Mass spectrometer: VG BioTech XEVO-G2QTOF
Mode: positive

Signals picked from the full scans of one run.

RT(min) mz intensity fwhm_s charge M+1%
4.84 416.354 8.4e2 2 - -
4.84 110.020 6.6e2 3 - -
4.84 169.981 4.9e2 1 - -
4.84 133.101 5.5e2 2 - -
4.85 647.143 3.7e2 1 - -
4.85 579.404 7.7e2 2 1 23
4.86 191.143 9.3e2 2 - -
4.86 182.983 4.1e2 2 - -
4.86 209.153 4.5e2 2 - -
4.87 171.994 4.0e2 1 - -
4.87 169.977 8.0e2 8 - -
4.88 351.101 3.8e2 1 - -
4.88 182.985 6.0e2 4 - -
4.89 171.991 3.5e2 3 - -
4.89 576.179 7.3e2 2 - -
4.89 191.139 3.4e2 1 - -
4.90 631.138 5.7e2 3 - -
4.90 209.071 3.5e2 2 - -
4.90 368.113 6.4e2 1 - -
4.90 371.132 4.0e2 1 - -
4.91 371.121 6.3e2 1 - -
4.91 127.039 6.0e2 1 - -
4.91 526.221 4.8e2 2 1 22
4.91 127.042 4.8e2 1 - -
4.91 335.064 6.3e2 1 - -
4.91 809.331 3.8e2 1 - -
4.92 368.106 7.2e2 1 - -
4.92 592.176 9.0e2 3 1 21
4.92 647.118 8.6e2 4 - -
4.92 646.096 5.5e2 1 - -
4.92 291.087 7.2e2 2 - -
4.93 371.120 6.2e2 1 - -
4.93 368.111 9.4e2 1 - -
4.93 224.109 7.4e2 1 - -
4.93 371.125 6.6e2 1 - -
4.93 240.083 6.4e2 3 - -
4.93 204.127 8.6e2 0 - -
4.93 175.038 5.6e2 2 - -
4.93 225.145 5.4e2 0 - -
4.93 631.149 3.8e2 3 - -
